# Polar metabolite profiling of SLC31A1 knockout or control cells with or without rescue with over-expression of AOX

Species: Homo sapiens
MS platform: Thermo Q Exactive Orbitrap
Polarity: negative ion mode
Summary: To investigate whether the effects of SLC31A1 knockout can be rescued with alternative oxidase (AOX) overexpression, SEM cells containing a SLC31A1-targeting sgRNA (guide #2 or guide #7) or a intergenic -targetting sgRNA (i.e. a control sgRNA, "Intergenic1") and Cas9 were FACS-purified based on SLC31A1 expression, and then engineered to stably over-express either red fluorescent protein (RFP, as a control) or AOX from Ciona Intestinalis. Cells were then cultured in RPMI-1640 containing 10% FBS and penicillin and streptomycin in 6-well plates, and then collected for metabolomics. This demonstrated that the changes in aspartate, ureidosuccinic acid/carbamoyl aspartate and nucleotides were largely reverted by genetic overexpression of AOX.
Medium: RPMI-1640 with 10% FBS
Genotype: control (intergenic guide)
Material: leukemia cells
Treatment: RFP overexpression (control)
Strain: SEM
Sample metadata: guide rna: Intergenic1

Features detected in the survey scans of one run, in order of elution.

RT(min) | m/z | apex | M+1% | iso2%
9.70 | 353.073 | 2.7e5 | - | -
9.70 | 405.087 | 1.8e5 | - | -
9.70 | 529.085 | 1.6e5 | - | -
9.70 | 312.086 | 1.5e5 | - | -
9.70 | 155.035 | 1.3e5 | - | -
9.70 | 129.030 | 1.1e5 | - | -
9.70 | 675.075 | 9.7e4 | - | -
9.70 | 315.036 | 7.6e4 | - | -
9.72 | 382.050 | 1.1e5 | - | -
9.72 | 219.051 | 6.9e5 | - | -
9.72 | 251.024 | 3.0e5 | - | -
9.72 | 291.084 | 1.2e5 | - | -
9.72 | 84.009 | 1.1e5 | - | -
9.72 | 275.014 | 1.1e5 | - | -
9.74 | 329.052 | 1.1e5 | - | -
9.75 | 71.014 | 1.6e6 | - | -
9.75 | 363.035 | 8.0e5 | 11 | -
9.75 | 191.009 | 4.0e5 | - | -
9.75 | 359.063 | 3.8e5 | - | -
9.75 | 602.136 | 3.8e5 | 25 | -
9.75 | 147.023 | 3.8e5 | - | -
9.75 | 221.031 | 3.2e5 | - | -
9.75 | 200.998 | 2.9e5 | - | -
9.75 | 413.058 | 1.4e5 | - | -
9.75 | 87.012 | 1.3e5 | - | -
9.75 | 423.115 | 1.3e5 | - | -
9.75 | 191.093 | 1.2e5 | - | -
9.75 | 129.026 | 1.2e5 | - | -
9.75 | 150.002 | 1.2e5 | - | -
9.75 | 185.987 | 1.1e5 | - | -
9.75 | 502.981 | 1.1e5 | - | -
9.75 | 237.125 | 1.1e5 | - | -
9.75 | 377.054 | 1.1e5 | - | -
9.75 | 167.035 | 1.0e5 | - | -
9.75 | 418.045 | 9.8e4 | - | -
9.75 | 161.036 | 9.7e4 | - | -
9.75 | 380.987 | 9.2e4 | - | -
9.75 | 291.072 | 8.5e4 | - | -
9.75 | 154.994 | 7.9e4 | - | -
9.75 | 546.100 | 7.9e4 | - | -
9.75 | 229.012 | 7.7e4 | - | -
9.75 | 354.076 | 7.2e4 | - | -
9.77 | 584.125 | 6.1e5 | 24 | 6
9.77 | 268.076 | 7.4e4 | - | -
9.77 | 275.041 | 1.6e6 | 14 | -
9.77 | 191.030 | 5.0e5 | - | -
9.77 | 395.084 | 4.0e5 | 26 | -
9.77 | 152.981 | 3.5e5 | - | -
9.77 | 98.025 | 2.6e5 | - | -
9.77 | 190.950 | 2.5e5 | - | -
9.77 | 523.074 | 2.3e5 | - | -
9.77 | 146.982 | 2.2e5 | - | -
9.77 | 128.980 | 2.1e5 | - | -
9.77 | 337.078 | 1.9e5 | - | -
9.77 | 112.999 | 1.5e5 | - | -
9.77 | 86.987 | 1.3e5 | - | -
9.77 | 185.112 | 1.3e5 | - | -
9.77 | 567.119 | 9.7e4 | - | -
9.77 | 404.066 | 9.6e4 | - | -
9.77 | 364.058 | 8.5e4 | - | -
9.77 | 279.036 | 8.0e4 | - | -
9.77 | 465.091 | 8.0e4 | - | -
9.77 | 505.104 | 7.6e4 | - | -
9.80 | 381.047 | 7.1e5 | - | -
9.80 | 147.035 | 5.4e5 | - | -
9.80 | 147.024 | 4.9e5 | - | -
9.80 | 228.052 | 4.6e5 | - | -
9.80 | 217.016 | 2.7e5 | - | -
9.80 | 578.961 | 2.3e5 | 19 | 12
9.80 | 405.030 | 1.6e5 | - | -
9.80 | 177.004 | 1.4e5 | - | -
9.80 | 152.035 | 1.2e5 | - | -
9.80 | 411.079 | 1.2e5 | - | -
9.80 | 164.028 | 1.2e5 | - | -
9.80 | 362.042 | 1.0e5 | - | -
9.80 | 497.079 | 1.0e5 | - | -
9.80 | 424.082 | 9.9e4 | - | -
9.80 | 429.090 | 9.8e4 | - | -
9.80 | 439.053 | 9.2e4 | - | -
9.80 | 131.026 | 9.0e4 | - | -
9.80 | 427.108 | 8.1e4 | - | -
9.80 | 515.089 | 7.7e4 | - | -
9.81 | 428.058 | 1.2e6 | - | -
9.81 | 390.037 | 1.1e6 | - | -
9.81 | 441.050 | 2.9e5 | - | -
9.81 | 360.067 | 7.2e4 | - | -
9.82 | 217.036 | 4.4e5 | - | -
9.82 | 411.049 | 4.3e5 | - | -
9.82 | 207.051 | 2.4e5 | - | -
9.82 | 801.121 | 2.4e5 | - | -
9.82 | 365.055 | 1.9e5 | - | -
9.82 | 183.007 | 1.9e5 | - | -
9.82 | 635.045 | 1.8e5 | - | -
9.82 | 394.069 | 1.2e5 | - | -
9.82 | 241.218 | 9.7e4 | - | -
9.82 | 431.082 | 9.4e4 | - | -
9.82 | 183.000 | 9.0e4 | - | -
9.82 | 246.034 | 8.8e4 | - | -
9.82 | 231.015 | 8.1e4 | - | -
9.82 | 346.024 | 7.8e4 | - | -
